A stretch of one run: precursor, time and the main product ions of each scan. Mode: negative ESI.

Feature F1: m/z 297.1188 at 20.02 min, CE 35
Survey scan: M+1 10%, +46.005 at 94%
{"msms": [[88.9602, 18.7], [101.0061, 21.7], [113.0155, 41.1], [119.0213, 29.6], [130.9631, 13.9], [134.9951, 100.0], [142.9859, 43.7], [148.9195, 8.0], [161.0555, 70.0], [179.0780, 71.8]]}

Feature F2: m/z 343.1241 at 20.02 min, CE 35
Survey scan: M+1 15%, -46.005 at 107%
{"msms": [[297.0581, 100.0]]}

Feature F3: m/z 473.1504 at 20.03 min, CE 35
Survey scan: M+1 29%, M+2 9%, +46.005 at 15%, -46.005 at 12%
{"msms": [[151.1228, 14.1], [215.0672, 7.9], [279.0628, 6.7], [299.3504, 9.6], [375.1972, 12.0], [397.3763, 8.0], [425.7491, 9.2], [426.9906, 100.0], [441.2029, 38.5], [455.0683, 28.1]]}

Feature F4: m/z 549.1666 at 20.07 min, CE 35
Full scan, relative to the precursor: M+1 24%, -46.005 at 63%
{"msms": [[503.1526, 100.0]]}

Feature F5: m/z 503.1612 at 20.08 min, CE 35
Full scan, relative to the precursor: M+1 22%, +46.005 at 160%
{"msms": [[160.9835, 7.1], [178.9578, 19.0], [274.7356, 5.1], [322.9914, 14.1], [341.0524, 100.0], [420.9607, 4.6], [485.1678, 7.4]]}

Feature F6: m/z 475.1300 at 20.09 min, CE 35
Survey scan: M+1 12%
{"msms": [[303.0709, 15.4], [312.9915, 23.0], [328.8943, 36.9], [341.3181, 100.0], [355.0688, 32.2], [359.1225, 29.8], [385.0575, 43.7], [413.2753, 19.9], [427.0985, 16.8], [429.0746, 51.6]]}

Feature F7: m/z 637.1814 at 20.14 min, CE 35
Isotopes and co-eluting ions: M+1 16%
{"msms": [[339.3010, 13.2], [503.2802, 100.0], [590.9454, 9.3]]}

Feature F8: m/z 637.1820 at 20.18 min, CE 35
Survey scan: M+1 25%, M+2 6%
{"msms": [[396.7190, 5.3], [456.0045, 7.4], [491.1522, 11.2], [503.2647, 100.0], [516.7339, 5.3], [544.9746, 5.8], [547.3668, 6.6], [577.2447, 10.8], [619.4011, 43.8]]}

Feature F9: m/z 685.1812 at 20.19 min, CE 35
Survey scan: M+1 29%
{"msms": [[303.0547, 4.3], [503.4381, 5.6], [521.2269, 21.0], [581.1536, 22.5], [625.1209, 22.7], [667.1033, 100.0]]}

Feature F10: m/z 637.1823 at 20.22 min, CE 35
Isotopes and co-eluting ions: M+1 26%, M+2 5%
{"msms": [[494.8627, 8.1], [503.2283, 100.0]]}

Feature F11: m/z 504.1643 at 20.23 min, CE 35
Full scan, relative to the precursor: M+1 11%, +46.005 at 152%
{"msms": [[160.8305, 11.5], [179.0872, 20.2], [180.0816, 13.5], [323.2737, 7.5], [341.1133, 55.2], [342.2251, 100.0], [353.2230, 5.8], [375.2608, 6.2], [458.2086, 8.6], [484.2464, 6.4]]}

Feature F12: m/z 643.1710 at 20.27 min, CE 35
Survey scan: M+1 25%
{"msms": [[303.1058, 13.3], [321.2160, 6.5], [479.1922, 24.4], [497.1157, 11.8], [539.1653, 35.1], [625.1339, 100.0]]}

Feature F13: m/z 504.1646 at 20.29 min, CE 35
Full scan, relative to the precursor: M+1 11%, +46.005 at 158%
{"msms": [[143.1307, 5.1], [160.9250, 10.0], [162.1444, 5.2], [179.0665, 31.0], [180.0718, 14.8], [341.0911, 44.1], [342.1174, 100.0], [370.8719, 5.0]]}

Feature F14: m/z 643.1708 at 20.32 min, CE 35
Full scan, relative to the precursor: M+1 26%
{"msms": [[303.1232, 13.0], [321.0391, 8.8], [479.1002, 21.6], [497.2183, 10.9], [539.1283, 42.2], [625.1244, 100.0]]}

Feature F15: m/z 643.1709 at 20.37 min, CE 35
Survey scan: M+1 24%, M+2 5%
{"msms": [[303.0534, 10.7], [321.0651, 5.7], [479.1851, 21.8], [497.2186, 11.5], [539.1130, 38.0], [625.2328, 100.0]]}

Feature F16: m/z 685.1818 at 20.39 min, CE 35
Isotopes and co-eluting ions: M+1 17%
{"msms": [[303.1685, 5.0], [321.0818, 10.1], [345.0164, 9.3], [362.8484, 9.0], [521.1783, 31.7], [538.9557, 15.2], [581.0378, 44.3], [625.2632, 22.4], [667.1904, 100.0]]}

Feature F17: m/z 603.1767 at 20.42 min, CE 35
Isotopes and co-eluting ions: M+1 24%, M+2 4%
{"msms": [[411.1790, 11.9], [439.1456, 5.9], [471.2247, 38.8], [493.1152, 4.3], [511.1813, 4.2], [525.2863, 26.8], [543.1780, 100.0], [571.1983, 7.2]]}

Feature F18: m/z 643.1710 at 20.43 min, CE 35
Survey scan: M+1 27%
{"msms": [[321.9600, 4.3], [479.1125, 9.8], [480.2231, 27.6], [498.0977, 7.8], [539.2241, 7.1], [540.2347, 37.5], [626.0898, 100.0]]}

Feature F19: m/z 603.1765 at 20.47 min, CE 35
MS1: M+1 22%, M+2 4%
{"msms": [[411.1910, 10.8], [471.2225, 39.5], [493.2048, 4.0], [525.1664, 22.3], [543.1701, 100.0], [571.2166, 6.6]]}

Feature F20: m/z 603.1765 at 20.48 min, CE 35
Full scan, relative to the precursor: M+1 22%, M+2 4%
{"msms": [[394.1226, 5.1], [411.3210, 4.0], [412.1394, 7.0], [471.2860, 12.9], [472.3032, 27.9], [493.9864, 4.5], [526.2548, 19.2], [543.3016, 15.0], [544.2187, 100.0], [572.2228, 5.2]]}

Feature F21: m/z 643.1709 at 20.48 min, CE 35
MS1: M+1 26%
{"msms": [[479.2127, 4.7], [480.1480, 23.4], [498.1547, 11.2], [539.1757, 6.7], [540.1967, 26.7], [626.0823, 100.0]]}

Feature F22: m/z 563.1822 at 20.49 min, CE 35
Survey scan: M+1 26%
{"msms": [[220.8215, 41.6], [264.9348, 51.3], [297.0851, 100.0], [339.1118, 7.7], [341.1058, 17.7], [397.7352, 9.2], [474.0399, 8.5], [518.1404, 20.8], [518.9863, 31.1], [544.2469, 13.2]]}

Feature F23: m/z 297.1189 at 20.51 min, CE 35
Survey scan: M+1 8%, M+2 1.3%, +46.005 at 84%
{"msms": [[89.0231, 10.1], [100.9922, 14.8], [112.9134, 20.1], [118.9641, 14.6], [130.9205, 5.2], [134.9882, 100.0], [142.9055, 16.2], [158.9908, 5.3], [160.9670, 43.6], [178.9179, 24.5]]}

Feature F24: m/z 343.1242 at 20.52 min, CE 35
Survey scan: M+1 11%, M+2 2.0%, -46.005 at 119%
{"msms": [[297.1380, 100.0]]}

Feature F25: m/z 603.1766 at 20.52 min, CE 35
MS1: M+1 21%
{"msms": [[411.1115, 9.5], [471.2338, 42.4], [493.1907, 4.9], [525.1823, 25.7], [543.2574, 100.0], [571.1939, 5.0]]}

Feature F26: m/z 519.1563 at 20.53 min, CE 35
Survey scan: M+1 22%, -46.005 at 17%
{"msms": [[221.1987, 29.4], [297.2099, 9.0], [299.1964, 9.8], [337.1978, 19.0], [393.9742, 5.6], [415.2050, 8.8], [428.7816, 15.8], [472.0612, 4.4], [473.1871, 100.0], [501.0475, 19.7]]}

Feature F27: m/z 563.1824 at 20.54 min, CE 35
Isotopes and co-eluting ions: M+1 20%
{"msms": [[220.9333, 96.9], [264.9473, 100.0], [297.2753, 60.1], [306.2546, 10.2], [328.2427, 9.5], [341.1761, 41.6], [355.0018, 9.3], [473.3004, 9.2], [519.1113, 7.9], [545.0712, 17.2]]}

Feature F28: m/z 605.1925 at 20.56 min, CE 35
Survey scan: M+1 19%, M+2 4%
{"msms": [[265.1666, 15.9], [283.2083, 10.4], [317.1461, 7.4], [329.0372, 4.4], [397.1738, 6.2], [415.2416, 16.4], [573.1392, 100.0]]}

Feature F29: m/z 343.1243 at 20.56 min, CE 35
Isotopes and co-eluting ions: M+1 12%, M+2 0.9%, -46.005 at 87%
{"msms": [[297.0670, 100.0]]}

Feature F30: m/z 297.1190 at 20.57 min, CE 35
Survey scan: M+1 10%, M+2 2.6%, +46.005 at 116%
{"msms": [[89.0035, 17.7], [100.9438, 20.6], [112.9596, 40.4], [116.9059, 4.1], [119.0053, 30.1], [131.0557, 9.8], [134.9358, 91.3], [142.9313, 35.4], [160.9714, 62.0], [178.9625, 100.0]]}

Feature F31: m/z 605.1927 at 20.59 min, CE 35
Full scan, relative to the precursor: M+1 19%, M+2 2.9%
{"msms": [[265.1078, 13.7], [283.1594, 10.3], [317.1736, 6.6], [329.1074, 4.3], [397.2172, 6.3], [415.1739, 12.2], [573.2880, 100.0], [587.1307, 4.2]]}

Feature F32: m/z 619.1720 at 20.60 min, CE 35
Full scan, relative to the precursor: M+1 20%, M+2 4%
{"msms": [[411.2543, 8.5], [429.2418, 100.0], [453.1606, 7.5], [471.1943, 36.1], [525.2166, 7.7], [543.2343, 52.3], [587.1815, 94.8], [601.2689, 26.6]]}

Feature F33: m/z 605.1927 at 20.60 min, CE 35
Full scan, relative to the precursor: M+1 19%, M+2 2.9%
{"msms": [[265.0100, 9.3], [266.1262, 6.5], [283.2278, 10.5], [317.0607, 5.9], [398.2302, 5.7], [415.1730, 5.9], [416.2275, 9.2], [573.3015, 13.0], [574.2706, 100.0], [588.2918, 7.9]]}

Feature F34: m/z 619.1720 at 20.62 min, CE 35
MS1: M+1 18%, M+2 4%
{"msms": [[411.2621, 10.5], [429.1869, 99.4], [453.2086, 7.0], [471.2885, 36.9], [525.1595, 9.4], [543.2484, 57.8], [569.1790, 4.4], [575.2750, 4.7], [587.1608, 100.0], [601.1656, 27.6]]}

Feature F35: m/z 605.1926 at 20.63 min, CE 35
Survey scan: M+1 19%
{"msms": [[265.0334, 14.8], [283.1682, 15.7], [317.1830, 8.1], [397.3059, 9.2], [415.1774, 18.1], [472.2248, 5.5], [544.2083, 8.7], [572.7223, 13.8], [573.3305, 100.0], [587.2407, 5.9]]}

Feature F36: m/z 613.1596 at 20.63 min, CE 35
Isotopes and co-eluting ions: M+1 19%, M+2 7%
{"msms": [[306.2115, 100.0], [345.9501, 4.6], [347.1083, 7.5], [434.8498, 4.2], [569.3364, 17.6]]}

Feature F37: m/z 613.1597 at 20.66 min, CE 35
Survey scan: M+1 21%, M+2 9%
{"msms": [[306.1451, 100.0], [569.2443, 13.3], [593.1623, 4.7], [595.2460, 9.6]]}

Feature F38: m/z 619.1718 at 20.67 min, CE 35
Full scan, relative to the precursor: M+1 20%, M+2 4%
{"msms": [[429.1531, 32.1], [430.2633, 58.0], [471.1340, 11.5], [472.1790, 20.6], [543.2017, 7.3], [544.2946, 58.7], [576.2953, 5.9], [587.1939, 10.4], [588.2816, 100.0], [602.2580, 30.0]]}

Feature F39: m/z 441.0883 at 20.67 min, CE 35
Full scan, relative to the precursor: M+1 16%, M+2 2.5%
{"msms": [[193.0281, 22.7], [379.2058, 100.0], [397.1559, 94.5], [423.2680, 4.0]]}

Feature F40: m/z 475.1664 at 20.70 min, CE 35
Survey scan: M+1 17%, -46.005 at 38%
{"msms": [[341.0811, 4.1], [429.2458, 100.0]]}

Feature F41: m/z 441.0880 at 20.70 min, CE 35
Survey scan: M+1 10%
{"msms": [[193.0583, 15.0], [379.2367, 86.2], [397.0940, 100.0], [422.9868, 4.2]]}

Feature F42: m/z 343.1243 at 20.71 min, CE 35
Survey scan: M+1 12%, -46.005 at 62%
{"msms": [[297.1983, 100.0]]}

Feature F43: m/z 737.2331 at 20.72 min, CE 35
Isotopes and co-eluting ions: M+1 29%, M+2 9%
{"msms": [[265.0746, 9.2], [397.3481, 21.2], [547.3758, 6.0], [658.2026, 4.7], [674.8611, 7.7], [705.2912, 100.0]]}

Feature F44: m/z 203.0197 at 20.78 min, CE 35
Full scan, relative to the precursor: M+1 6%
{"msms": [[68.9178, 45.8], [72.9442, 8.6], [86.9908, 15.4], [97.0480, 100.0], [112.9860, 5.1], [114.9005, 43.4], [129.0230, 12.2], [140.9246, 89.7], [159.0223, 9.6], [184.9030, 17.5]]}

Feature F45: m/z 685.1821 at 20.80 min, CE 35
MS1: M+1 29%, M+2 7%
{"msms": [[303.0068, 12.0], [321.2345, 4.3], [345.0201, 4.5], [362.7089, 4.2], [521.1201, 19.0], [539.2236, 8.5], [581.1829, 18.6], [625.2446, 10.1], [667.1874, 100.0]]}

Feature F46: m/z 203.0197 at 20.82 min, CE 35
{"msms": [[68.9587, 35.1], [72.9000, 9.6], [78.9303, 5.0], [86.9412, 11.5], [97.0336, 100.0], [114.9992, 38.3], [129.0265, 9.3], [141.0129, 78.0], [158.9954, 13.9], [185.0216, 12.0]]}

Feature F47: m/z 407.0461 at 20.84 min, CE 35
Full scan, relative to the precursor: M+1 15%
{"msms": [[190.9707, 4.6], [203.0237, 68.0], [233.0720, 45.8], [272.2250, 4.2], [275.1144, 13.9], [303.0742, 100.0], [371.2320, 9.1], [389.1077, 86.1]]}

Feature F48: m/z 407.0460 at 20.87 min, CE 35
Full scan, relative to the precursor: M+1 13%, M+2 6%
{"msms": [[191.0181, 7.3], [203.0336, 46.9], [233.0812, 26.6], [275.0436, 12.6], [284.9625, 6.7], [303.1083, 100.0], [306.2992, 4.5], [389.0796, 65.3]]}

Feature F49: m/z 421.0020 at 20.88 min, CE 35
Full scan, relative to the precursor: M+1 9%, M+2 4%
{"msms": [[191.0423, 100.0], [317.0439, 5.2], [402.9102, 8.5]]}

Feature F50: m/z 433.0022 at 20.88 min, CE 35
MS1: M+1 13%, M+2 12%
{"msms": [[191.0240, 100.0], [203.0548, 8.3], [329.0579, 5.7], [403.0889, 6.8], [414.9787, 18.5]]}

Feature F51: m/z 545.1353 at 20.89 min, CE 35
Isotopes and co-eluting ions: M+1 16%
{"msms": [[203.0800, 100.0], [267.0797, 4.4], [340.9976, 11.8], [352.9178, 5.5], [370.9156, 6.4], [437.1729, 11.0], [447.0527, 6.5], [459.0469, 7.6], [471.7872, 4.7], [527.1456, 5.3]]}

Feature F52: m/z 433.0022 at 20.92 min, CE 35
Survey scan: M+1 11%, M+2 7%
{"msms": [[190.9611, 100.0], [203.0845, 8.7], [329.1190, 16.2], [415.1358, 22.3]]}

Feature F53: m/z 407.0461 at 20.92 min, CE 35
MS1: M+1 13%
{"msms": [[198.9786, 4.1], [203.0862, 18.2], [233.0480, 38.5], [275.0597, 13.2], [302.9653, 100.0], [389.0333, 78.8]]}

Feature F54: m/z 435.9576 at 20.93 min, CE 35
{"msms": [[199.9940, 20.6], [243.8740, 7.3], [257.9488, 75.9], [287.9214, 6.7], [301.8909, 46.7], [331.3055, 6.8], [331.9964, 100.0], [345.7982, 29.1], [391.9891, 47.8], [417.9056, 93.0]]}

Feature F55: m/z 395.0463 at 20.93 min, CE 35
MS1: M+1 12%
{"msms": [[253.0751, 30.8], [272.1169, 100.0], [273.1308, 47.7], [280.0715, 23.5], [289.2514, 32.7], [324.0212, 32.7], [333.7019, 93.1], [364.9363, 47.9], [367.3758, 27.5], [378.2729, 50.2]]}

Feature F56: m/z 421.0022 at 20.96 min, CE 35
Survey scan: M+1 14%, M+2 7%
{"msms": [[190.9940, 100.0], [403.0669, 6.5]]}

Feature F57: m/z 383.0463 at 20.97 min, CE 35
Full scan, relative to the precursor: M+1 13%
{"msms": [[113.0805, 4.3], [221.1717, 5.5], [323.1555, 23.2], [336.9824, 7.5], [337.9233, 6.6], [341.2364, 100.0], [354.7779, 5.5]]}

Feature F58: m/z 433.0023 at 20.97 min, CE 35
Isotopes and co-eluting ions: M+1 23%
{"msms": [[191.0986, 100.0], [203.0824, 6.0], [329.0760, 14.2], [414.9937, 20.8]]}

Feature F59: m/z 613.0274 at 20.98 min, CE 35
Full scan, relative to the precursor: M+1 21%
{"msms": [[421.0499, 100.0]]}

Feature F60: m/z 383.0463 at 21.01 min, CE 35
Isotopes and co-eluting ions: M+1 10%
{"msms": [[179.0187, 13.1], [187.9510, 4.3], [191.2413, 4.6], [278.8865, 16.8], [321.2956, 17.3], [323.1960, 39.0], [339.1447, 11.8], [341.2801, 100.0]]}

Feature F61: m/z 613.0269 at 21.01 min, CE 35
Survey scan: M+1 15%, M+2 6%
{"msms": [[421.0439, 100.0]]}

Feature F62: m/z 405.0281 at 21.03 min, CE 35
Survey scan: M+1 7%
{"msms": [[191.0538, 100.0], [387.0009, 12.9]]}

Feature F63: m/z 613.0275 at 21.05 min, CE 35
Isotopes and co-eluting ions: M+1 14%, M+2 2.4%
{"msms": [[403.0531, 5.2], [421.0984, 100.0]]}

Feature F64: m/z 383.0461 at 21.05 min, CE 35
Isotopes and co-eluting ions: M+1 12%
{"msms": [[266.9694, 4.2], [323.1728, 18.8], [339.1301, 16.3], [341.1902, 100.0], [364.8902, 14.0]]}

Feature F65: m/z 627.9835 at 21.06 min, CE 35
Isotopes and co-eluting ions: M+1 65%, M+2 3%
{"msms": [[332.0320, 15.2], [342.7007, 8.4], [408.4259, 7.0], [418.3823, 6.6], [421.2458, 8.4], [424.1366, 5.6], [436.0577, 100.0], [437.8076, 9.7], [449.8397, 4.9], [460.3754, 4.4]]}

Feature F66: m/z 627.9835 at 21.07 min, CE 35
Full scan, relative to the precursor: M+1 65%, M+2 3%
{"msms": [[228.9023, 4.0], [245.0430, 5.0], [295.3064, 8.0], [315.1799, 8.7], [332.9460, 5.7], [437.0580, 100.0]]}

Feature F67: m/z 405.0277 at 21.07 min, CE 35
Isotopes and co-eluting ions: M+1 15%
{"msms": [[191.0227, 100.0], [387.0353, 18.5]]}

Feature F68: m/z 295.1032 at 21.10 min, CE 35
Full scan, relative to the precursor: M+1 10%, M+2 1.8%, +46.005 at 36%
{"msms": [[101.0539, 10.7], [112.9819, 6.2], [114.9920, 17.8], [119.0527, 6.4], [132.9575, 100.0], [175.0037, 5.1]]}

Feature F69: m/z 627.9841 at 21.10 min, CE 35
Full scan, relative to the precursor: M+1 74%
{"msms": [[257.9411, 7.7], [331.8664, 28.8], [415.1343, 12.4], [436.0360, 100.0], [452.7391, 21.5], [480.3709, 11.2], [523.9557, 11.2], [537.5054, 17.3], [539.3530, 12.4], [610.3693, 23.0]]}

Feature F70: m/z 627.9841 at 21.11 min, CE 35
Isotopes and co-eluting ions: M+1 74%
{"msms": [[294.9724, 7.3], [314.7144, 4.7], [333.0017, 17.4], [375.0082, 4.5], [403.0096, 25.4], [425.0764, 5.9], [436.9501, 100.0], [494.8464, 14.9], [583.2057, 11.9], [610.4802, 12.1]]}

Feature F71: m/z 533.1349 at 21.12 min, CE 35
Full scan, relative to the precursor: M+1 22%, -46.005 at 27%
{"msms": [[191.1478, 23.5], [340.9757, 100.0], [442.9962, 21.1], [447.1058, 47.9], [490.3354, 11.2], [514.6973, 27.4], [515.5682, 9.6]]}

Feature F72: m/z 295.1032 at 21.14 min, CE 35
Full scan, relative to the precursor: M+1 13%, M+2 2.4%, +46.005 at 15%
{"msms": [[100.9071, 7.0], [113.0221, 5.6], [114.9722, 15.6], [118.9117, 7.3], [132.9750, 100.0]]}

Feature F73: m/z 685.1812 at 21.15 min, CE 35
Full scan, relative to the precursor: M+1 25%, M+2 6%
{"msms": [[363.0634, 6.8], [521.1591, 19.5], [539.0495, 10.4], [581.1796, 12.5], [625.1077, 10.5], [667.2068, 100.0]]}

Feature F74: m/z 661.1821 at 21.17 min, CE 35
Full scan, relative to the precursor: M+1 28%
{"msms": [[471.2534, 55.8], [499.1890, 4.9], [513.0963, 13.3], [567.2480, 10.2], [585.2848, 29.4], [601.2126, 6.8], [617.3303, 4.6], [619.2916, 14.1], [629.2287, 100.0], [643.1219, 37.9]]}

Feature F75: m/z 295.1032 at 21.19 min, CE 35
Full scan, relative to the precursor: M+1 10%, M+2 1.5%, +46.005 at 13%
{"msms": [[89.0214, 4.1], [100.9989, 6.4], [113.0183, 5.8], [115.0033, 16.7], [119.0316, 6.0], [132.9868, 100.0], [175.0303, 4.6]]}

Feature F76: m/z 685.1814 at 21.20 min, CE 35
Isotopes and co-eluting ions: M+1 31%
{"msms": [[217.0071, 6.1], [303.0124, 5.1], [320.9701, 4.3], [344.9757, 4.2], [363.1495, 4.8], [521.2165, 28.8], [539.0271, 12.7], [581.2486, 29.6], [625.2120, 22.7], [667.1322, 100.0]]}

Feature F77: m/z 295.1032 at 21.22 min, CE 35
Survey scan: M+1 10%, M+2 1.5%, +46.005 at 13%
{"msms": [[87.0646, 4.9], [101.0456, 4.6], [101.9969, 6.9], [114.9503, 13.0], [115.9735, 10.9], [118.8437, 5.9], [119.9900, 5.0], [132.9579, 100.0], [134.0369, 72.6], [161.0733, 7.6]]}

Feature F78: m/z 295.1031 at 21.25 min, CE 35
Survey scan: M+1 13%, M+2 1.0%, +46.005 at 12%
{"msms": [[88.9594, 7.6], [100.9790, 12.6], [101.9207, 10.1], [115.0141, 8.0], [116.0268, 11.3], [118.9698, 20.9], [133.0092, 89.8], [134.0352, 100.0], [176.1410, 7.4], [252.2476, 8.6]]}

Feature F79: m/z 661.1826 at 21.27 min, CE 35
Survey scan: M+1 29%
{"msms": [[453.2328, 6.5], [471.2421, 51.7], [494.8285, 5.0], [513.2676, 19.1], [567.2359, 7.1], [585.3012, 38.1], [601.2459, 4.8], [619.3120, 5.2], [629.2161, 100.0], [643.1442, 23.2]]}

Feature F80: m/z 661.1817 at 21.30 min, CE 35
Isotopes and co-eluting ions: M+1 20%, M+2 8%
{"msms": [[411.1767, 4.4], [453.2532, 6.9], [471.1754, 62.0], [513.1819, 30.4], [567.1151, 7.5], [585.3312, 33.8], [601.2751, 7.8], [619.0958, 7.4], [629.2694, 100.0], [643.2444, 17.9]]}

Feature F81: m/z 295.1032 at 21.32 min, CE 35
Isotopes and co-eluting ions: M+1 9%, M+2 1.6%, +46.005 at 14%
{"msms": [[100.9802, 12.1], [113.0157, 7.8], [114.0085, 9.7], [115.0068, 16.1], [116.0533, 11.4], [132.9042, 100.0], [134.0458, 71.5], [188.1147, 11.1], [252.2213, 9.7], [277.9919, 7.9]]}

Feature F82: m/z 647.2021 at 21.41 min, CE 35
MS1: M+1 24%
{"msms": [[283.1484, 7.2], [397.2374, 47.5], [415.2124, 28.2], [549.0287, 9.3], [573.1644, 9.2], [587.2198, 100.0], [600.6762, 9.8], [605.2016, 82.7], [615.1395, 46.5], [629.5161, 7.9]]}

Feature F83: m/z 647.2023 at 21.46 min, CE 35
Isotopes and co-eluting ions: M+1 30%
{"msms": [[265.1224, 17.8], [283.3256, 17.6], [379.0197, 11.9], [397.1883, 22.4], [415.1060, 14.4], [511.0850, 9.3], [587.2877, 100.0], [605.2462, 83.7], [615.1653, 46.9], [629.2098, 17.5]]}

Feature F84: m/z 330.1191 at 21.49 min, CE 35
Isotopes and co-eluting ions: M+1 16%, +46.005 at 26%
{"msms": [[312.0881, 100.0]]}

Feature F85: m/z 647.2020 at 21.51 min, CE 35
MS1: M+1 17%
{"msms": [[265.2285, 34.3], [379.1078, 8.6], [396.9047, 13.3], [415.1859, 19.2], [529.1492, 15.0], [587.2739, 87.5], [605.3550, 100.0], [615.1131, 39.3], [615.7347, 11.9], [629.1556, 7.4]]}

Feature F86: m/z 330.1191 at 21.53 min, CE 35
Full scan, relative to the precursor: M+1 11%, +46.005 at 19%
{"msms": [[312.1680, 100.0]]}

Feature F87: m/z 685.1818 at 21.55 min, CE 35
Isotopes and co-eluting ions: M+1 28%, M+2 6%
{"msms": [[216.9344, 4.1], [304.2134, 5.6], [521.2186, 14.7], [522.2214, 13.5], [539.0167, 6.8], [582.2826, 8.2], [626.2303, 16.0], [667.1362, 11.5], [668.1508, 100.0]]}

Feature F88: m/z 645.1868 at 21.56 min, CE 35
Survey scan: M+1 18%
{"msms": [[453.1684, 4.2], [513.1924, 28.9], [567.1960, 25.2], [585.2448, 100.0], [603.2981, 5.0]]}

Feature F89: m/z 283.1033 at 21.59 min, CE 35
{"msms": [[237.1838, 100.0], [239.1645, 4.9], [265.1867, 8.6], [268.0745, 26.9]]}

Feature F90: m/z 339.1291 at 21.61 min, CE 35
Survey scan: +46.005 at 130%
{"msms": [[161.0725, 10.2], [203.0693, 4.6], [207.0573, 100.0], [279.1378, 8.7], [293.0075, 15.1], [321.1862, 6.7]]}

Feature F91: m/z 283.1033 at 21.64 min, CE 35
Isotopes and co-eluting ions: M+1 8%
{"msms": [[237.1909, 100.0], [239.0714, 4.3], [265.0366, 5.7], [268.1056, 17.6]]}

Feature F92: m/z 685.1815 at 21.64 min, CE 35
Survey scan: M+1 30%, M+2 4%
{"msms": [[303.9529, 13.5], [321.1808, 9.2], [345.0530, 17.3], [521.3430, 7.0], [522.2656, 19.9], [539.9464, 8.1], [582.2230, 14.7], [626.0947, 30.5], [667.2761, 39.2], [668.2625, 100.0]]}

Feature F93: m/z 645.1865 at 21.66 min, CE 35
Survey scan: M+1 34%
{"msms": [[453.1614, 17.1], [495.1662, 9.2], [513.1689, 42.3], [567.1476, 24.3], [585.2631, 100.0], [603.3817, 9.4]]}

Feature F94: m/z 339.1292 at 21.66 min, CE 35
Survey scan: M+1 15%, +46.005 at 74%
{"msms": [[161.0187, 8.3], [207.0567, 100.0], [274.9280, 4.0], [279.2793, 12.2], [293.0683, 16.1]]}

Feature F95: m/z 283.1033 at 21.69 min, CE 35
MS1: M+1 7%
{"msms": [[237.1072, 100.0], [268.0024, 12.2]]}

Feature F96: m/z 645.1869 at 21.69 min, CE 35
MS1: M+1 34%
{"msms": [[403.0983, 4.7], [453.1725, 9.2], [471.4376, 6.4], [513.2382, 37.8], [535.1654, 5.2], [567.2287, 33.3], [585.1980, 100.0], [603.4511, 5.7]]}

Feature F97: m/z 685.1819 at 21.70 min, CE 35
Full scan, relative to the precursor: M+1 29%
{"msms": [[303.2615, 6.3], [521.1653, 16.1], [522.2349, 33.8], [581.4540, 9.7], [582.3342, 24.8], [626.0477, 29.7], [667.3707, 23.8], [668.2798, 100.0]]}

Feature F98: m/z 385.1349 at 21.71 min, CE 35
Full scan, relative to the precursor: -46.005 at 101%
{"msms": [[339.2083, 100.0]]}

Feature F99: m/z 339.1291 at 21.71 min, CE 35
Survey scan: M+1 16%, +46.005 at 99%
{"msms": [[161.0258, 6.1], [203.0903, 6.0], [207.0396, 100.0], [279.2029, 9.4], [292.9796, 24.4], [295.0853, 4.4]]}

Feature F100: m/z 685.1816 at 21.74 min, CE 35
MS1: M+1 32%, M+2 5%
{"msms": [[345.0695, 6.7], [521.1789, 25.5], [538.9932, 13.1], [581.1451, 15.6], [625.1699, 19.2], [667.1848, 100.0]]}

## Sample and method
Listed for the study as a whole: Petroselinum crispum, blank sample
MS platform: LTQ-FT (Thermo Fisher Scientific)
Sample: tissue: shoot; treatment: greenhouse grown; organism: Petroselinum crispum; cultivar: Paramount
Title: LC-MS analysis of parsley
Accession: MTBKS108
